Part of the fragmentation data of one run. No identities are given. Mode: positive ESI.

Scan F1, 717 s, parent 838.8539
strong (>30%): 227.005
medium (5-30%): 159.001 271.047 363.013 431.018 567.018 581.375 583.384 584.396 635.034 703.035 771.011 834.816 835.828

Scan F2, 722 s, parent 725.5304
strong (>30%): 685.600 686.602
medium (5-30%): 687.606
weak (<5%): 227.003 483.408 688.610

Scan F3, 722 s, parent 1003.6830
strong (>30%): 227.007 395.226 433.291 703.039 943.868 1000.945 1001.954
medium (5-30%): 359.199 363.012 635.024 931.884 933.862 934.922 999.948

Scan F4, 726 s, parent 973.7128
strong (>30%): 226.951 333.096 351.107 362.925 913.669 914.674 970.724 971.677
medium (5-30%): 407.162 431.924 494.560 838.841 906.626 970.671

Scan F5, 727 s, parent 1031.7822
strong (>30%): 351.107 759.572 1027.726 1028.735 1029.755
medium (5-30%): 158.966 369.275 420.187 430.908 831.598 969.721 971.716 1026.719 1026.812

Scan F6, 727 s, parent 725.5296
strong (>30%): 685.434 686.434
medium (5-30%): 687.441
weak (<5%): 200.956 226.947 242.083 420.884 483.286 674.708 684.926 688.444 703.442 722.412

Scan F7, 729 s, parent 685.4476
strong (>30%): 226.947 254.162 430.906 457.699 547.089 599.353 632.408 647.057 654.999 666.787 681.483 682.544 682.681 682.955

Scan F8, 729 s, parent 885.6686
strong (>30%): 885.657
medium (5-30%): 146.117 226.951 391.276 575.283 593.287 643.460 644.482 759.584 773.536 775.524 776.544 827.540 828.553

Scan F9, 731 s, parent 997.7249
strong (>30%): 159.004 227.004 359.205 370.265 377.218 388.262 431.018 726.693 843.201 863.667 889.804 928.913 940.911 943.866

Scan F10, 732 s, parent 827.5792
strong (>30%): 477.432 759.760 760.755 761.756
medium (5-30%): 226.999 233.144 362.293 391.383 478.437 535.469 659.595 719.642 824.866 825.812

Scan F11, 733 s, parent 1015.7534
strong (>30%): 1015.740
medium (5-30%): 174.942 226.949 367.141 406.185 494.562 566.896 652.450 711.569 882.859 943.720 950.092 1012.701 1013.717

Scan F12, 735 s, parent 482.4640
strong (>30%): 480.550
medium (5-30%): 103.039 118.046 146.087 256.299 280.298 324.323 325.331 370.330 371.332 380.350 418.403 437.373 448.064

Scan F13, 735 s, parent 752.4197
strong (>30%): 709.378 710.382 711.378 712.383
medium (5-30%): 181.046 226.952 253.063 430.914 685.431 693.346 694.363 695.345 713.386 749.489

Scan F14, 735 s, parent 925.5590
strong (>30%): 226.950 305.099 323.110 362.153 430.909 634.864 819.500 819.591 868.670 869.668 871.617 921.998 923.725 925.553

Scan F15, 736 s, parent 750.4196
strong (>30%): 709.383 710.386 711.383
medium (5-30%): 653.325 712.383 713.390 746.562
weak (<5%): 158.962 521.224 685.440 693.352 694.353 746.838 747.565

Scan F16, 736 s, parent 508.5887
strong (>30%): 210.217 227.155 256.260 256.297 257.270 284.296 295.185 410.431 438.954 456.514 492.512 505.558 506.430 506.525

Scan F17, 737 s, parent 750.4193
strong (>30%): 709.382 710.387 711.382
medium (5-30%): 693.348 712.386
weak (<5%): 497.276 694.358 695.349 713.389 746.563 747.568 748.590 750.409

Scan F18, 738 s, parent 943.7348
strong (>30%): 226.953 374.151 831.598 832.578 940.685 941.638 941.697
medium (5-30%): 158.966 362.924 430.916 477.163 494.567 770.840 911.120

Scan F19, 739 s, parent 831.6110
strong (>30%): 831.600
medium (5-30%): 154.032 216.174 226.952 354.890 362.933 430.297 477.211 558.880 631.410 687.505 719.465 760.578 761.568

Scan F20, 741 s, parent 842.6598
strong (>30%): 226.953 279.088 430.916 566.888 583.248 621.348 674.467 675.456 733.485 734.500 785.581 839.485 840.495 840.631

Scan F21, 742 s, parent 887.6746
strong (>30%): 226.949 362.934 663.398 751.535 775.530 776.532 827.550 885.644
medium (5-30%): 430.920 522.596 752.537 810.551 828.546 883.812

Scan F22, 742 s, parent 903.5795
strong (>30%): 226.950 337.090 531.236 575.265 591.256 839.496 901.539
medium (5-30%): 498.898 516.250 661.302 840.503 851.521 884.539 885.530

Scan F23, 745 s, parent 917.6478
strong (>30%): 226.948 305.107 348.150 362.923 572.390 677.302 787.585 802.572 845.612 846.619 847.619 857.612 914.666 915.653

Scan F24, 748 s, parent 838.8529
strong (>30%): 226.951 362.927 430.911 702.862
medium (5-30%): 164.978 294.936 498.883 583.257 617.533 634.874 703.878 704.873 730.523 770.848

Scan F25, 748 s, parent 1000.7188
strong (>30%): 494.566 495.567 998.697 1000.712
medium (5-30%): 226.953 328.160 359.110 377.126 396.127 433.180 451.198 832.521 888.599 943.639

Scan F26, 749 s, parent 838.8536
strong (>30%): 226.949 362.930 430.914 634.875 702.868
medium (5-30%): 227.952 294.942 297.095 498.900 566.885 583.262 699.086 730.530 838.848

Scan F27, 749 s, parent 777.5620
strong (>30%): 313.277 497.311 498.306 522.318 774.600 775.600
medium (5-30%): 239.233 273.189 300.912 430.916 521.309 711.379 774.861 775.367

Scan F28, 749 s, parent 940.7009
strong (>30%): 226.950 312.167 362.929 374.157 498.910 828.550 831.589 881.629
medium (5-30%): 346.165 376.162 494.560 566.886 768.552 883.644

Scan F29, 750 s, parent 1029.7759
strong (>30%): 351.107 418.183 522.595 523.599 1026.728 1027.732
medium (5-30%): 226.950 430.912 437.223 917.661 967.721 968.733 969.739 970.732

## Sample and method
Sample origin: Cyanobacteria
MS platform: maXis
Preparation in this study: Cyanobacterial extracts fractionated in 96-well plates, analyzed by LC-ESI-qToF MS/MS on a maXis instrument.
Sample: method: LC-ESI-qToF MS/MS, maXis
Data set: Cyanobacteria
